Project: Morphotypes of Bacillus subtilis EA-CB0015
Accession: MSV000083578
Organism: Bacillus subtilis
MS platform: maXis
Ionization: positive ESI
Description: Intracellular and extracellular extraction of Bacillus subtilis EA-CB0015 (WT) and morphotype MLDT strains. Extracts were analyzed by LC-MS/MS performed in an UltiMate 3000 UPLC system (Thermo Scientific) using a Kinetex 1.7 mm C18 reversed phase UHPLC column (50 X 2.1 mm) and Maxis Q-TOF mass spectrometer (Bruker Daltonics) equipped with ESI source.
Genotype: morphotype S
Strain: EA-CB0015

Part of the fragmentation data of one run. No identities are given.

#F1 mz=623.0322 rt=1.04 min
Top, above 60% of base peak: 540.006	623.032
High, 25-60%: 477.989	558.017
Mid, 5-25%: 455.989	475.993	393.970	331.954	413.978	415.976	541.012	351.960	289.943	457.984

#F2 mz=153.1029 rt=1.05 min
Top, above 60% of base peak: 135.094
High, 25-60%: 123.091	122.084
Mid, 5-25%: 153.102	136.096	121.079	95.066	107.045	124.084	125.071	109.062

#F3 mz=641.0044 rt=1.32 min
Top, above 60% of base peak: 602.021
Mid, 5-25%: 518.009	180.055	639.324	638.327	457.022	478.006	489.063	274.125	603.014	455.195	582.017	522.005

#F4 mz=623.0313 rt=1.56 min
Top, above 60% of base peak: 540.005	623.032
High, 25-60%: 477.988	558.016
Mid, 5-25%: 393.970	475.993	455.987	415.972	413.975	541.010	331.952	351.959	289.942	457.983

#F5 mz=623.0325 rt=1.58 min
Top, above 60% of base peak: 540.006	623.032
High, 25-60%: 477.989	558.016
Mid, 5-25%: 475.994	393.971	455.987	415.972	331.953	413.977	541.009	351.959	289.943	457.983

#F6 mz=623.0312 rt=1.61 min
Top, above 60% of base peak: 540.005	623.030
High, 25-60%: 477.989	558.017	475.992	393.970
Mid, 5-25%: 455.986	415.972	413.976	331.954	541.009	351.959	457.983	289.942

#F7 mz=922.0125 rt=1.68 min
Top, above 60% of base peak: 922.008
Low, below 5%: 789.981	677.959	622.023	855.552	647.079	625.484	603.036	181.079	729.915	245.128	453.949

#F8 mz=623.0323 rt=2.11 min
Top, above 60% of base peak: 540.005	623.033
High, 25-60%: 477.989	558.017	393.969
Mid, 5-25%: 475.994	455.986	413.978	415.973	331.953	541.009	351.960	457.985	289.944

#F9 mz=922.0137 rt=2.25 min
Top, above 60% of base peak: 922.016
Mid, 5-25%: 301.073	302.075
Low, below 5%: 789.990	301.041	677.964	622.039	602.652	305.078	437.069	412.130	303.091	517.194	776.019

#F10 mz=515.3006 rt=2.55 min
Top, above 60% of base peak: 199.181
High, 25-60%: 129.102	171.114
Mid, 5-25%: 227.175	199.106	201.126	218.151	268.131	230.118	200.138	369.174	228.134	487.247	229.117

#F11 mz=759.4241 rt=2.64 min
Top, above 60% of base peak: 533.255
Mid, 5-25%: 199.106	534.260	286.140	268.131	759.427	387.192	171.109	248.122	515.250	199.182	369.170	299.137	250.121

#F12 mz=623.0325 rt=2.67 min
Top, above 60% of base peak: 623.031	540.006
High, 25-60%: 477.989	558.017
Mid, 5-25%: 475.993	393.969	455.987	415.970	413.977	331.954	541.009	351.960	457.983	289.942

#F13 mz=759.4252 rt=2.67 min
Top, above 60% of base peak: 533.254
Mid, 5-25%: 286.139	387.184	300.153	199.107	155.093	443.227	382.183	148.059	230.120	369.172	498.226	357.109	377.143

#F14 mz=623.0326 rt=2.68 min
Top, above 60% of base peak: 540.005	623.033
High, 25-60%: 477.990	558.017	475.993
Mid, 5-25%: 393.971	455.987	415.973	413.977	541.010	331.953	351.960	457.984	289.942

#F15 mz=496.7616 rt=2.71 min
Top, above 60% of base peak: 183.149
High, 25-60%: 211.142	215.138
Mid, 5-25%: 110.073	129.102	323.181	226.157	139.120	252.111	138.115	381.145	480.222	136.072	224.113

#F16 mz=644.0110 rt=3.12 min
Top, above 60% of base peak: 215.139
High, 25-60%: 311.173	410.240	171.112	329.184	315.167	143.120
Mid, 5-25%: 328.188	203.102	216.142	400.256	225.164	602.020	297.152

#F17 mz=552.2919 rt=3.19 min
Top, above 60% of base peak: 319.159	529.298
High, 25-60%: 215.101	235.108	120.083	530.299	204.132	187.106
Mid, 5-25%: 262.117	183.151	511.285	263.101	245.088	139.123

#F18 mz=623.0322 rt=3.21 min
Top, above 60% of base peak: 540.006	623.031
High, 25-60%: 477.988	558.016
Mid, 5-25%: 475.993	393.971	455.985	413.976	415.971	331.953	541.008	351.958	457.980	353.953

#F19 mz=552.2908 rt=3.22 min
Top, above 60% of base peak: 529.298	204.133
High, 25-60%: 319.161	235.107	215.100	120.081	326.172	262.119
Mid, 5-25%: 186.125	187.108	156.139	211.143	377.140	169.095

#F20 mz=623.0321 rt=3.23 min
Top, above 60% of base peak: 540.005	623.033
High, 25-60%: 477.988	558.017	475.993
Mid, 5-25%: 393.970	455.986	413.974	415.971	541.010	331.953	351.960	457.983	289.943

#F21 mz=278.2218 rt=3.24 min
Top, above 60% of base peak: 138.115
High, 25-60%: 137.109
Mid, 5-25%: 234.195	163.121	150.122	144.075	122.093	139.122	151.121	192.148	165.141	276.211	152.121	163.102

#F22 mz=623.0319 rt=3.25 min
Top, above 60% of base peak: 540.006	623.032
High, 25-60%: 477.989	558.016	393.969
Mid, 5-25%: 475.994	455.987	415.971	413.976	331.953	541.008	351.960	457.981	289.943

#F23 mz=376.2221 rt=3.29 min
Top, above 60% of base peak: 263.140
High, 25-60%: 138.116
Mid, 5-25%: 120.079	137.106	229.155	217.140	264.145	211.141	129.099	124.107	144.102	183.147	154.124	238.149

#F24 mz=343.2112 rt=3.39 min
Top, above 60% of base peak: 139.123
Mid, 5-25%: 111.093	122.097	130.064	137.109	98.099	124.098
Low, below 5%: 131.068	255.166	155.137	120.080

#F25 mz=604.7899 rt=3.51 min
Top, above 60% of base peak: 302.149
Mid, 5-25%: 303.151	512.206	205.095	188.069
Low, below 5%: 495.187

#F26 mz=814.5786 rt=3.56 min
Top, above 60% of base peak: 814.579
Low, below 5%: 794.593	793.603

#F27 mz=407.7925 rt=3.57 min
Top, above 60% of base peak: 114.092
Mid, 5-25%: 263.138	209.167	113.109	208.184	245.130	160.101	166.077	228.162	156.139	176.145	170.064	120.068	103.052

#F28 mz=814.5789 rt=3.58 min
Top, above 60% of base peak: 814.579
Low, below 5%: 262.194	302.148	284.127	793.588	441.157	195.115	243.063	499.126	138.118	511.263	725.774	169.097	530.619

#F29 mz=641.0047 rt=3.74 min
Top, above 60% of base peak: 602.025
Mid, 5-25%: 137.107	641.014	603.016	183.114	212.100	350.149	138.112	356.185	368.181	414.205	193.101	357.233	428.262

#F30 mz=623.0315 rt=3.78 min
Top, above 60% of base peak: 540.005	623.031
High, 25-60%: 477.989	558.018	393.969
Mid, 5-25%: 475.993	455.986	415.972	413.975	331.952	541.011	351.957	457.982	289.943

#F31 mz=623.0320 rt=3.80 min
Top, above 60% of base peak: 540.006	623.031
High, 25-60%: 477.989	558.016
Mid, 5-25%: 393.971	475.993	455.986	415.970	331.953	413.975	541.009	351.959	289.942	457.983

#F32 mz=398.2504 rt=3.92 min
Top, above 60% of base peak: 398.247
High, 25-60%: 291.243	292.242
Mid, 5-25%: 396.282	192.105	334.279	293.203	309.252	388.205	290.214	335.283	133.971	378.274	161.062

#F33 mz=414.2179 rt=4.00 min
Top, above 60% of base peak: 412.263
High, 25-60%: 384.202	142.048	338.195
Mid, 5-25%: 350.267	394.255	356.210	256.120	107.050	354.191	286.129	368.202	275.131	340.181

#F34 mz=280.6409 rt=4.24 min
Top, above 60% of base peak: 192.018
High, 25-60%: 210.029
Mid, 5-25%: 174.008	234.030	270.103	193.019	168.016	116.989	138.112	177.004	170.993	121.099	236.050	163.144

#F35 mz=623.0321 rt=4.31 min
Top, above 60% of base peak: 623.031	540.005
High, 25-60%: 477.988	558.016
Mid, 5-25%: 393.970	475.991	455.985	415.970	541.009	413.975	331.954	457.980	351.960	289.942

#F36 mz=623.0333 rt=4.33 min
Top, above 60% of base peak: 540.005	623.033
High, 25-60%: 477.989	558.017
Mid, 5-25%: 393.971	475.993	455.986	415.971	413.976	541.010	331.951	289.942	351.961	457.981

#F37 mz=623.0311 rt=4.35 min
Top, above 60% of base peak: 540.005	623.032
High, 25-60%: 477.989	558.016
Mid, 5-25%: 475.993	393.972	455.987	415.972	413.976	331.952	541.008	351.960	289.941	457.981

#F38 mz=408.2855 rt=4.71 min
Top, above 60% of base peak: 303.243
Mid, 5-25%: 408.282	304.241	275.247

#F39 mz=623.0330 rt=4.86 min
Top, above 60% of base peak: 540.006	623.032
High, 25-60%: 477.989	558.017	393.971	475.992
Mid, 5-25%: 455.987	415.972	331.953	413.977	351.958	541.009	457.986	289.941

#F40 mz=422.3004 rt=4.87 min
Top, above 60% of base peak: 303.243
Mid, 5-25%: 304.247	422.300	321.250	360.302	120.064
Low, below 5%: 305.248	275.251

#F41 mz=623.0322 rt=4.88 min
Top, above 60% of base peak: 540.005	623.032
High, 25-60%: 477.989	558.017	393.971	475.992
Mid, 5-25%: 455.988	415.971	413.977	331.953	541.009	457.982	289.943	351.958

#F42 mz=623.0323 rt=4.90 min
Top, above 60% of base peak: 623.032	540.004
High, 25-60%: 477.989	558.015
Mid, 5-25%: 393.969	475.993	455.987	413.975	415.973	331.951	541.007	457.983	289.941	351.960

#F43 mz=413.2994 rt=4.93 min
Top, above 60% of base peak: 308.259
High, 25-60%: 413.304	395.296	309.262
Mid, 5-25%: 290.245	326.269	291.243	215.044	351.287	396.291	327.266	149.003	343.231	377.284

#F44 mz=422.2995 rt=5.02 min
Top, above 60% of base peak: 317.257
High, 25-60%: 422.301
Mid, 5-25%: 318.263	335.265	404.290	106.051

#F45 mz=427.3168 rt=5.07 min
Top, above 60% of base peak: 308.257
High, 25-60%: 427.318	326.276	309.260
Mid, 5-25%: 290.246	365.312	291.250	409.300	109.102	391.299	136.081	184.050
Low, below 5%: 124.864	212.157

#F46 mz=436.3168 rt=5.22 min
Top, above 60% of base peak: 317.259
Mid, 5-25%: 318.260	436.315	374.314	335.268	289.264	120.066

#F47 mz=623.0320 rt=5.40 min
Top, above 60% of base peak: 540.006	623.033
High, 25-60%: 477.989	558.016	393.969
Mid, 5-25%: 475.991	455.987	413.977	331.953	415.973	541.009	351.959	289.943	457.980

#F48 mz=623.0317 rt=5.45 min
Top, above 60% of base peak: 540.006	623.031
High, 25-60%: 477.989	558.018	393.971
Mid, 5-25%: 455.987	475.993	413.977	415.972	331.953	541.006	351.960	457.983	289.943

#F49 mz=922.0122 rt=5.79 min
Top, above 60% of base peak: 922.009
Mid, 5-25%: 622.027
Low, below 5%: 113.142	526.374	530.070	629.151	151.976	882.115	672.769	581.037	297.109	285.102	651.012	235.187

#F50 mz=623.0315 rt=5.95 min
Top, above 60% of base peak: 540.006	623.032
High, 25-60%: 477.988	558.016	393.971
Mid, 5-25%: 475.992	455.987	413.975	415.970	541.008	331.955	289.941	351.961	457.983

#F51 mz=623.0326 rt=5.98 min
Top, above 60% of base peak: 540.006	623.032
High, 25-60%: 477.991	558.018
Mid, 5-25%: 475.992	393.969	455.985	413.977	331.954	415.972	541.009	351.960	289.941	290.927

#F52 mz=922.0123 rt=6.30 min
Top, above 60% of base peak: 922.020
Mid, 5-25%: 644.008	301.131
Low, below 5%: 141.894	299.107	242.155	542.160	197.081	263.068	246.872	499.094

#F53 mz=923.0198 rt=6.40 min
Top, above 60% of base peak: 301.140
High, 25-60%: 923.014	302.135
Mid, 5-25%: 677.992	209.085	722.635	331.269	506.993	789.989	551.392	601.180	304.274	129.070	371.105

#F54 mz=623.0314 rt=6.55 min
Top, above 60% of base peak: 540.007	623.034
High, 25-60%: 477.990	558.018	475.993
Mid, 5-25%: 393.971	455.987	415.973	413.977	331.953	351.959	541.008	289.943	457.988

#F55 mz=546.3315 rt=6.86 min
Top, above 60% of base peak: 375.171
High, 25-60%: 319.108	376.179
Mid, 5-25%: 263.046	431.240	432.239	509.268	320.111	319.203
Low, below 5%: 199.003	215.128	393.181	281.184	283.268

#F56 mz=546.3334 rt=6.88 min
Top, above 60% of base peak: 375.173
High, 25-60%: 319.108
Mid, 5-25%: 431.234	376.167	432.231	377.179
Low, below 5%: 431.189	421.119	173.027	305.245	487.226

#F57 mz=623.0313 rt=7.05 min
Top, above 60% of base peak: 540.005	623.031
High, 25-60%: 477.989	558.015
Mid, 5-25%: 475.993	393.968	455.986	413.974	415.969	331.953	351.959	541.008	457.981	373.964

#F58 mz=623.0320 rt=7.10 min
Top, above 60% of base peak: 540.006	623.032
High, 25-60%: 477.988	558.017	393.970
Mid, 5-25%: 475.994	455.986	413.978	331.952	541.008	415.974	351.960	289.941	457.984

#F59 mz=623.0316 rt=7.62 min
Top, above 60% of base peak: 540.007	623.033
High, 25-60%: 477.989	558.018	393.970	475.993
Mid, 5-25%: 455.986	415.971	541.008	413.978	331.954	351.961	289.942	290.928

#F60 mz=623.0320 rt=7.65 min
Top, above 60% of base peak: 540.005	623.033
High, 25-60%: 477.988	558.015	475.992
Mid, 5-25%: 393.968	455.986	413.977	541.010	331.952	415.971	351.959	289.945	457.987
